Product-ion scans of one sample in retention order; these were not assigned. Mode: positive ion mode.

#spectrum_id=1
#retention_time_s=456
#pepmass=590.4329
# m/z (Th)  Rel. Int.
107.9658  0.034
173.0699  0.041
225.0415  0.028
257.1452  0.030
287.1487  0.048
295.1096  0.027
301.2959  0.028
403.7840  0.028
411.2187  0.037
435.4449  0.026
449.2508  0.040
494.2436  0.029
510.4380  0.027
514.7877  0.028
534.0212  0.035
588.6984  0.028
588.7820  0.029
590.4319  1.000
//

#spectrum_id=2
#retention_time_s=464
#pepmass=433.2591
# m/z (Th)  Rel. Int.
177.1157  0.053
252.0160  0.049
252.1233  0.051
281.2501  0.050
282.1076  0.048
349.1764  0.045
352.6883  0.047
353.3036  1.000
353.3602  0.048
353.3874  0.057
354.3089  0.368
354.3629  0.068
355.3112  0.076
369.2879  0.054
392.1797  0.053
409.2913  0.053
415.2533  0.069
433.2640  0.144
//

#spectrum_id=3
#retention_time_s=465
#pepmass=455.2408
# m/z (Th)  Rel. Int.
107.0670  0.042
142.9368  0.086
150.8345  0.029
151.0947  0.034
187.0213  0.048
194.9512  0.034
195.0609  0.041
214.0171  0.035
225.2592  0.027
272.2581  0.047
312.1198  0.039
355.3217  0.041
357.3520  0.041
375.2871  0.035
375.3455  0.063
376.3478  0.057
450.9209  0.040
455.2427  1.000
//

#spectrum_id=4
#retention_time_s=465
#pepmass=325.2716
# m/z (Th)  Rel. Int.
165.1671  0.137
212.9076  0.095
251.0986  0.155
267.2657  0.131
275.1557  0.070
281.1502  0.131
282.2513  0.098
285.3425  0.093
301.1751  0.077
303.2798  0.139
307.2116  0.072
325.2715  1.000
//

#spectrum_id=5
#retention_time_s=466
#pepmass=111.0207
# m/z (Th)  Rel. Int.
87.0033  0.975
106.0164  1.000
109.0177  0.734
//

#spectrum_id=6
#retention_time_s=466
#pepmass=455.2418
# m/z (Th)  Rel. Int.
99.1134  0.029
101.0586  0.037
140.0663  0.031
142.9371  0.072
151.0981  0.033
166.0010  0.032
182.1139  0.043
208.8887  0.040
254.1413  0.030
297.2459  0.029
349.2581  0.030
360.8138  0.031
375.3513  0.054
376.3370  0.035
406.9980  0.049
437.1264  0.031
437.2678  0.029
455.2433  1.000
//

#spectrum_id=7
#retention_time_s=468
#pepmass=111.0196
# m/z (Th)  Rel. Int.
87.0014  0.744
88.0037  0.663
90.0068  0.453
91.0244  0.604
92.0057  1.000
97.0120  0.732
98.0062  0.732
99.0120  0.837
100.0081  0.826
102.9782  0.744
106.0112  0.616
109.0156  0.674
//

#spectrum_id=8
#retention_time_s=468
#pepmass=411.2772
# m/z (Th)  Rel. Int.
89.0625  0.327
103.0508  0.303
107.0708  1.000
124.9925  0.309
128.1460  0.297
135.0048  0.242
155.1011  0.358
187.0258  0.558
212.1586  0.339
212.1811  0.327
232.0650  0.327
270.1986  0.339
298.2324  0.291
332.3266  0.364
345.7154  0.279
360.9574  0.345
394.3401  0.358
409.1747  0.285
//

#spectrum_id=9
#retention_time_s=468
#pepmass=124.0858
# m/z (Th)  Rel. Int.
79.0177  0.314
91.0206  0.371
124.0874  1.000
//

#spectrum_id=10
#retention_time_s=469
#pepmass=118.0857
# m/z (Th)  Rel. Int.
81.4681  0.297
103.7300  0.229
118.0858  1.000
//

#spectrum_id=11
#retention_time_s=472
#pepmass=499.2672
# m/z (Th)  Rel. Int.
89.0588  0.081
90.9713  0.032
133.0858  0.034
142.9348  0.027
157.0775  0.034
246.0742  0.031
307.2117  0.027
397.2354  0.030
397.3305  0.034
399.3329  0.034
400.3320  0.034
411.2002  0.031
417.7202  0.031
419.3755  0.081
420.3743  0.040
422.1649  0.031
497.5862  0.038
499.2668  1.000
//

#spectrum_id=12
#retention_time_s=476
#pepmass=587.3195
# m/z (Th)  Rel. Int.
187.1463  0.035
202.1741  0.048
228.2107  0.059
299.2151  0.037
317.1163  0.041
375.2832  0.041
464.0596  0.042
467.3688  0.122
480.3890  0.046
502.2753  0.037
507.3763  0.040
507.4305  0.037
543.2949  0.082
544.2990  0.069
581.3333  0.037
584.3569  0.046
584.8713  0.039
587.3197  1.000
//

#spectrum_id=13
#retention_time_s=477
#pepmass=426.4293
# m/z (Th)  Rel. Int.
125.0303  0.361
222.1076  0.187
237.1563  0.238
239.1535  0.246
258.2395  0.567
258.2845  0.206
259.2567  0.234
268.2513  0.230
278.1880  0.266
296.1838  0.242
314.2060  0.167
316.9253  0.198
320.8267  0.214
339.1891  0.274
347.3121  0.206
407.2749  0.210
424.4628  0.171
426.4299  1.000
//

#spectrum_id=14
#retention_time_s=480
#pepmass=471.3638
# m/z (Th)  Rel. Int.
89.0605  0.129
117.0630  0.101
133.0965  0.157
175.0025  0.043
185.0388  0.121
288.9128  0.129
347.1839  0.167
375.3481  0.088
406.3199  0.093
419.7942  0.139
424.2867  0.121
444.7610  0.048
451.3678  0.131
451.4142  0.088
465.8337  0.121
467.5301  0.081
469.3646  0.177
471.3676  1.000
//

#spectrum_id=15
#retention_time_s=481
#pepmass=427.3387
# m/z (Th)  Rel. Int.
125.0969  0.080
230.2242  0.040
253.0869  0.045
254.2141  0.100
258.2414  0.081
259.2444  0.099
260.2433  0.076
266.7165  0.092
368.4247  0.086
385.8665  0.036
390.3509  0.048
397.2231  0.073
425.2949  0.100
425.3018  0.099
427.3414  1.000
//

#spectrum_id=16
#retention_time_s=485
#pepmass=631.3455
# m/z (Th)  Rel. Int.
111.0425  0.023
113.1304  0.020
177.1097  0.032
178.1145  0.022
239.0895  0.021
281.0867  0.020
375.2800  0.030
463.3318  0.025
511.3936  0.043
512.3986  0.023
527.3909  0.020
534.3150  0.025
551.3921  0.031
551.4548  0.124
552.4526  0.065
584.8760  0.023
629.4257  0.024
631.3453  1.000
//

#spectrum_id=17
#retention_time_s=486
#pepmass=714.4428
# m/z (Th)  Rel. Int.
181.1304  0.025
207.0565  0.025
233.0712  0.030
397.2505  0.022
431.3303  0.021
447.2928  0.022
482.8970  0.026
599.4476  0.038
615.0095  0.022
617.4604  1.000
617.6499  0.029
618.0601  0.027
618.4607  0.355
618.5643  0.026
619.4710  0.119
621.3115  0.022
621.7327  0.023
631.3349  0.040
//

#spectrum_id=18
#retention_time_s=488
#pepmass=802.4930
# m/z (Th)  Rel. Int.
141.1669  0.024
283.1245  0.036
331.1668  0.024
490.0086  0.032
543.1317  0.028
700.5504  0.025
701.9666  0.026
702.5533  0.036
705.2360  0.025
705.2783  0.025
705.5112  1.000
706.5140  0.406
706.5888  0.027
707.5145  0.118
708.5056  0.038
708.5466  0.035
708.6136  0.030
727.5571  0.036
//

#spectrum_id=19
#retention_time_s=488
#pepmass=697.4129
# m/z (Th)  Rel. Int.
80.9448  0.070
90.9901  0.067
188.9998  0.079
195.1270  0.065
233.0741  0.082
309.2818  0.078
386.1745  0.078
473.8310  0.082
502.1006  0.071
573.4387  0.101
607.5087  0.082
612.5070  0.066
615.5416  0.062
617.4546  1.000
618.3661  0.067
618.4604  0.331
619.4724  0.206
620.4770  0.197
//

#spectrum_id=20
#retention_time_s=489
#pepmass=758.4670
# m/z (Th)  Rel. Int.
133.0874  0.051
165.1644  0.047
309.1202  0.048
321.9454  0.055
341.2679  0.053
512.2507  0.061
539.7878  0.057
599.4514  0.047
643.5109  0.048
659.0225  0.050
661.3569  0.050
661.4872  1.000
661.5741  0.073
662.4868  0.639
662.5998  0.057
663.4881  0.124
677.4573  0.080
710.0123  0.059
//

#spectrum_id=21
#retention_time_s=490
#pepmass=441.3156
# m/z (Th)  Rel. Int.
262.1582  0.171
347.3249  0.163
351.8261  0.260
358.3331  0.171
360.1719  0.163
377.7401  0.138
383.8657  0.065
383.8929  0.085
425.3154  0.215
441.3176  1.000
//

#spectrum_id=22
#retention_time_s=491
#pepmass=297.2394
# m/z (Th)  Rel. Int.
149.1327  0.339
157.0800  0.271
181.1655  0.229
215.8942  0.286
233.8948  0.198
239.2550  0.167
249.9878  0.146
256.2660  1.000
256.9093  0.141
257.2695  0.229
258.1536  0.250
278.9014  0.193
292.0372  0.281
297.2391  0.953
//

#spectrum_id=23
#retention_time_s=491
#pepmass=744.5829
# m/z (Th)  Rel. Int.
133.0807  0.415
141.1625  0.528
269.8721  0.350
291.8946  0.317
448.3495  0.350
530.6638  0.496
580.6435  0.366
653.6908  0.325
661.4848  1.000
662.4944  0.333
662.5802  0.423
672.7408  0.585
676.0656  0.325
679.4711  0.439
710.9406  0.439
713.3491  0.350
721.2932  0.374
742.3476  0.463
//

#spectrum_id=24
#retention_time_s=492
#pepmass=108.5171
# m/z (Th)  Rel. Int.
98.0121  1.000
98.5107  0.293
//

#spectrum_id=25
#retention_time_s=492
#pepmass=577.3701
# m/z (Th)  Rel. Int.
184.8877  0.289
212.0237  0.328
216.9265  0.244
219.1192  0.289
242.9685  0.261
285.2719  0.361
354.3180  0.294
441.2803  0.256
443.0988  0.244
471.0881  0.294
507.8377  0.239
530.9750  0.244
531.8915  0.339
533.7363  0.244
570.1996  0.294
574.4269  0.389
575.4461  0.422
577.3733  1.000
//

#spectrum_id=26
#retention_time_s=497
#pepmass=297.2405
# m/z (Th)  Rel. Int.
184.1963  0.165
212.1974  0.033
215.8883  0.352
233.9043  0.231
241.9593  0.247
252.8562  0.269
297.2380  1.000
//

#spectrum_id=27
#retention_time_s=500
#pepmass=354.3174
# m/z (Th)  Rel. Int.
96.9228  0.390
111.1158  0.377
147.0833  0.404
159.1196  0.363
227.0677  0.404
236.8194  0.397
262.9539  0.349
275.7394  0.377
293.2374  0.336
296.9461  0.425
297.2339  0.459
301.7408  0.452
313.2853  0.404
314.3044  0.411
331.2143  0.438
331.3017  1.000
332.3033  0.308
340.2551  0.329
//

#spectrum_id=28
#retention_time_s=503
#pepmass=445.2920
# m/z (Th)  Rel. Int.
82.9907  0.066
107.9616  0.026
142.9633  0.025
149.0574  0.038
154.9271  0.031
184.8858  0.056
205.0990  0.033
295.1710  0.028
316.1895  0.026
316.2390  0.027
320.9370  0.030
357.2692  0.022
374.7711  0.033
400.7455  0.027
404.8111  0.039
442.1911  0.023
443.3248  0.028
445.2924  1.000
//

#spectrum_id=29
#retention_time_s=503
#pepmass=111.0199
# m/z (Th)  Rel. Int.
91.0111  1.000
106.1453  0.080
//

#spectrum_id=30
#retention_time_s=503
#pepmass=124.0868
# m/z (Th)  Rel. Int.
81.0702  0.099
86.8753  0.094
124.0860  1.000
//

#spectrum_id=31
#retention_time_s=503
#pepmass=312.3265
# m/z (Th)  Rel. Int.
177.9633  0.248
178.1278  0.148
184.8850  0.148
237.8915  0.100
243.8587  0.206
253.1440  0.219
255.1088  0.138
275.1128  0.196
290.9815  0.187
295.1369  0.141
310.3261  0.212
312.3293  1.000
//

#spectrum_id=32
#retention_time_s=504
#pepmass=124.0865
# m/z (Th)  Rel. Int.
123.0398  0.154
123.0640  0.154
123.0927  0.181
124.0341  0.154
124.0857  1.000
//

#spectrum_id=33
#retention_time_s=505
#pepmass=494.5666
# m/z (Th)  Rel. Int.
133.0924  0.074
135.1134  0.066
184.8951  0.111
211.2370  0.095
270.3228  0.080
284.8153  0.072
298.3499  0.098
325.9998  0.067
394.7151  0.070
410.3738  0.066
413.3189  0.066
440.8584  0.074
449.3833  0.124
451.3851  0.092
477.3870  0.089
484.7516  0.085
491.7978  0.069
494.5645  1.000
//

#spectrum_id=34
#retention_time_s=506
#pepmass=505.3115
# m/z (Th)  Rel. Int.
82.9913  0.049
152.0037  0.058
185.8917  0.055
253.8717  0.057
259.1699  0.052
265.2508  0.077
336.7911  0.069
340.3113  0.052
374.0360  0.053
385.2934  0.597
386.2967  0.160
387.2970  0.078
456.8286  0.048
466.2931  0.058
468.7906  0.053
502.3417  0.054
502.3729  0.054
505.3119  1.000
//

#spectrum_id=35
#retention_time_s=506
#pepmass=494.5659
# m/z (Th)  Rel. Int.
211.2050  0.084
242.2849  0.133
248.1582  0.086
267.1418  0.086
285.1642  0.112
297.0968  0.105
358.9052  0.154
376.7824  0.109
382.3131  0.105
405.6912  0.109
433.7699  0.110
438.2573  0.088
450.3717  0.086
451.7523  0.081
492.1193  0.090
492.3090  0.092
492.5516  0.082
494.5644  1.000
//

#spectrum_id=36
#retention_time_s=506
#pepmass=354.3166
# m/z (Th)  Rel. Int.
103.0527  0.283
113.0774  0.549
113.1345  0.335
115.9601  0.225
145.1105  0.382
148.0323  0.353
169.2103  0.358
255.2960  0.214
285.0332  0.243
285.2615  0.220
312.3336  0.330
314.3113  0.254
331.2998  0.890
332.3024  0.295
332.3476  0.266
333.3087  0.254
349.3284  0.249
354.3193  1.000
//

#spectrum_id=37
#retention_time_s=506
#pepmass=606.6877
# m/z (Th)  Rel. Int.
125.1413  0.077
245.1516  0.124
261.1034  0.088
282.8123  0.100
298.3435  0.086
299.3592  0.171
361.7393  0.088
380.2014  0.096
401.2666  0.088
439.1359  0.094
460.7461  0.092
490.7575  0.107
519.1216  0.109
565.6697  0.088
588.6364  0.109
603.3954  0.107
604.7146  0.094
606.6903  1.000
//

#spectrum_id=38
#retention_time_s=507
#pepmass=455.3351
# m/z (Th)  Rel. Int.
121.0215  0.184
121.0368  0.260
162.9059  0.173
165.0596  0.469
181.0475  0.184
190.9317  0.162
226.9688  0.166
232.9772  0.159
284.8084  0.166
284.8319  0.130
340.1194  0.134
344.9798  0.166
371.9742  0.162
424.7989  0.155
436.3657  0.155
452.4843  0.170
453.3594  0.155
455.3298  1.000
//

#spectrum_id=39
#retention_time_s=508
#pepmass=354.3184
# m/z (Th)  Rel. Int.
95.0161  0.540
99.0619  0.440
100.0657  0.440
114.0796  0.170
115.9643  0.470
131.0882  0.670
145.0985  0.590
237.1805  0.480
313.2889  1.000
314.8790  0.490
328.0163  0.290
331.3015  0.520
332.3040  0.440
335.0677  0.410
335.1477  0.450
339.2253  0.490
350.1798  0.450
352.2961  0.480
//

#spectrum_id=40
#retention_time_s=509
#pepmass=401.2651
# m/z (Th)  Rel. Int.
170.9942  0.056
171.1606  0.068
197.0565  0.051
212.2349  0.043
218.2018  0.058
237.1101  0.051
246.8572  0.049
269.2744  0.067
273.0752  0.046
286.1251  0.039
288.2611  0.038
324.8305  0.037
341.2385  0.058
358.7848  0.093
362.2348  0.053
379.2136  0.043
399.2661  0.051
401.2647  1.000
//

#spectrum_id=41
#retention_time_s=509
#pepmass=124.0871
# m/z (Th)  Rel. Int.
83.0620  0.163
124.0867  1.000
//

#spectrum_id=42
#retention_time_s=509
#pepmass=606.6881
# m/z (Th)  Rel. Int.
184.8870  0.140
232.1708  0.112
266.1096  0.147
276.1621  0.112
298.3464  0.338
309.2750  0.133
311.0386  0.140
324.8126  0.138
326.3802  0.154
341.2375  0.124
354.4036  0.145
464.3719  0.121
529.4272  0.119
545.2007  0.112
603.5048  0.154
604.3201  0.135
604.7734  0.138
606.6909  1.000
//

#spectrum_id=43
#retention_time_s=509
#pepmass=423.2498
# m/z (Th)  Rel. Int.
141.9997  0.463
157.9681  0.404
163.1013  0.441
170.9950  0.448
173.0075  0.419
187.0265  0.404
199.0278  0.559
227.0677  0.419
246.0738  0.434
359.2144  0.632
360.2120  0.419
377.2165  1.000
378.2297  0.772
384.7270  0.551
395.2281  0.676
397.2357  0.603
400.2370  0.691
407.3440  0.412
//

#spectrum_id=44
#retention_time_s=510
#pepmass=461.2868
# m/z (Th)  Rel. Int.
153.9316  0.062
188.1267  0.055
240.2339  0.075
337.2953  0.060
341.2639  0.928
341.3565  0.066
342.2702  0.346
343.2617  0.057
359.2196  0.055
377.2346  0.056
387.1371  0.058
392.3578  0.055
393.3499  0.069
395.2290  0.069
418.2485  0.087
419.2249  0.058
435.7477  0.067
461.2863  1.000
//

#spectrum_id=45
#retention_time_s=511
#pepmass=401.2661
# m/z (Th)  Rel. Int.
178.9088  0.226
190.9018  0.288
203.0203  0.237
232.1105  0.294
233.1505  0.232
253.9069  0.333
261.2355  0.237
288.2641  0.237
297.1212  0.266
304.2881  0.249
311.3090  0.226
379.2489  0.282
381.3075  0.237
382.2981  0.254
395.2211  0.243
399.3048  0.277
399.4573  0.198
401.2663  1.000
//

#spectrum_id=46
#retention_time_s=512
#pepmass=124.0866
# m/z (Th)  Rel. Int.
83.0584  0.146
124.0862  1.000
//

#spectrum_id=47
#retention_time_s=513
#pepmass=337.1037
# m/z (Th)  Rel. Int.
123.1125  0.253
151.0982  0.195
155.0136  0.230
173.0044  0.245
200.9491  0.123
239.1502  0.023
259.0548  0.264
290.1273  0.234
298.3096  0.625
308.9001  0.211
316.1469  0.153
321.3037  0.130
335.2133  0.192
335.2534  0.157
337.1004  1.000
//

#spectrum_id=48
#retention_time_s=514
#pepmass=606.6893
# m/z (Th)  Rel. Int.
89.0643  0.055
111.1200  0.057
209.0898  0.062
272.7107  0.058
276.8729  0.059
280.2314  0.068
293.1421  0.064
298.3398  0.063
311.9193  0.072
326.3752  0.074
354.4106  0.217
356.3114  0.059
427.2117  0.057
564.1533  0.064
585.4624  0.065
603.3126  0.063
604.4020  0.127
606.6872  1.000
//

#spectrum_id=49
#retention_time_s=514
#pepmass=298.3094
# m/z (Th)  Rel. Int.
104.0705  0.279
133.9720  0.153
150.0663  0.288
150.8076  0.163
156.1271  0.214
184.8931  0.246
186.8200  0.135
189.1259  0.246
215.8882  0.098
233.8977  0.265
251.9182  0.205
252.8751  0.256
253.9100  0.153
294.1642  0.284
298.3134  1.000
//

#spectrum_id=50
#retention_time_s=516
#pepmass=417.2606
# m/z (Th)  Rel. Int.
107.9677  0.152
110.0600  0.219
185.1147  0.120
190.9044  0.131
195.1496  0.131
212.2025  0.166
219.0897  0.152
242.8413  0.172
284.8086  0.184
297.2415  0.802
297.8478  0.122
298.2405  0.268
319.2900  0.134
324.8055  0.122
338.3217  0.143
375.7800  0.131
375.9919  0.175
417.2622  1.000
//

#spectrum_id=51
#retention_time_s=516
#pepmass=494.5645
# m/z (Th)  Rel. Int.
137.1359  0.109
180.9727  0.116
186.8825  0.111
210.1202  0.154
210.1836  0.111
242.2902  0.124
264.2676  0.137
325.7987  0.127
380.8260  0.124
414.6901  0.104
427.1378  0.119
430.1342  0.162
436.2289  0.129
438.3366  0.149
451.7568  0.104
453.3046  0.139
456.1662  0.104
494.5615  1.000
//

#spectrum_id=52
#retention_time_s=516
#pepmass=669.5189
# m/z (Th)  Rel. Int.
85.1055  0.467
98.9156  0.368
113.1346  0.382
117.0939  1.000
141.1671  0.362
156.1792  0.368
176.1301  0.362
284.8119  0.375
319.2083  0.454
327.2788  0.382
370.3122  0.388
370.3849  0.368
407.3107  0.368
429.2908  0.382
453.8169  0.368
487.3355  0.619
489.3451  0.395
553.4528  0.408
//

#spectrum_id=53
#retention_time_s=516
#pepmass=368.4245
# m/z (Th)  Rel. Int.
98.0593  0.139
100.0816  0.124
100.0955  0.068
184.8822  0.043
186.1223  0.129
209.1502  0.111
216.9000  0.111
245.0272  0.104
287.1282  0.137
324.8127  0.129
331.8478  0.109
341.2130  0.033
352.3410  0.099
352.7665  0.030
363.2459  0.078
366.1654  0.109
368.4260  1.000
//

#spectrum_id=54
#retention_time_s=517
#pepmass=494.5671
# m/z (Th)  Rel. Int.
133.0943  0.056
154.1016  0.051
178.9830  0.049
183.0674  0.069
184.8875  0.062
189.0028  0.047
190.9098  0.063
191.0334  0.048
200.9490  0.047
268.2993  0.048
340.9117  0.061
344.7620  0.044
358.9015  0.055
363.2306  0.054
406.7410  0.045
446.8180  0.045
461.1815  0.045
494.5693  1.000
//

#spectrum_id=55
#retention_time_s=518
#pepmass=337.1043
# m/z (Th)  Rel. Int.
151.0102  0.190
151.1006  0.181
168.0640  0.149
169.0345  0.165
233.8975  0.185
235.8963  0.173
251.2589  0.157
256.2689  0.210
267.2003  0.262
268.1989  0.214
270.9799  0.181
276.8662  0.153
311.1367  0.282
315.0060  0.185
315.7545  0.190
319.2863  0.149
321.3108  0.250
337.1020  1.000
//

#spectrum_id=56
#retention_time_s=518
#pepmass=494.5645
# m/z (Th)  Rel. Int.
86.0951  0.084
121.0981  0.058
125.0436  0.055
144.1137  0.075
168.0369  0.082
177.1103  0.071
244.8437  0.077
252.8309  0.059
278.8514  0.062
320.8636  0.059
355.2728  0.058
385.2850  0.084
477.4261  0.059
478.8128  0.062
480.1884  0.077
485.0012  0.073
492.5530  0.067
494.5657  1.000
//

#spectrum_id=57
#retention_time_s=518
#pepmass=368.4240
# m/z (Th)  Rel. Int.
89.0024  0.087
124.9258  0.098
184.1720  0.065
184.8930  0.100
187.0647  0.028
199.0234  0.124
200.2331  0.098
245.1767  0.107
248.1647  0.094
252.8783  0.124
259.0869  0.122
344.1830  0.076
351.2337  0.072
352.3481  0.111
368.4227  1.000
//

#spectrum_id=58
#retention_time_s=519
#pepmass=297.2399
# m/z (Th)  Rel. Int.
90.9770  0.406
97.1030  0.561
184.8842  0.439
192.8762  0.358
233.9012  0.691
233.9798  0.171
235.8507  0.219
251.9150  0.333
252.8846  0.439
253.9099  0.301
256.9152  0.528
257.2502  0.415
273.3284  0.390
275.2611  0.455
281.8939  0.521
283.9437  0.171
297.2423  1.000
//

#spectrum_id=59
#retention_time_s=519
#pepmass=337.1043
# m/z (Th)  Rel. Int.
107.0875  0.452
109.0965  0.504
123.1126  0.461
125.0324  0.452
140.0662  0.426
142.1230  1.000
142.9371  0.461
145.1034  0.469
158.9968  0.539
226.2209  0.426
230.8611  0.443
245.0802  0.461
252.8688  0.487
254.2458  0.617
270.9769  0.539
282.2912  0.504
321.3074  0.565
337.1006  0.991
//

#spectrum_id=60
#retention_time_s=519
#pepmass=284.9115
# m/z (Th)  Rel. Int.
93.0671  0.689
104.0684  0.737
144.0659  0.631
153.1309  0.427
155.1796  0.417
215.8824  0.505
229.8925  0.456
232.8651  0.427
240.8720  0.427
243.8834  0.466
245.1580  0.534
261.8942  0.437
263.8913  0.408
269.9209  0.543
279.9037  1.000
280.0611  0.456
283.1871  0.476
283.2239  0.476
//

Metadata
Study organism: Homo sapiens
MS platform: maXis
Method: UPLC-Q-TOF maXis positive mode
Material: personal beauty product
Study: Personal Beauty products used during T0 and T7-T9
Repository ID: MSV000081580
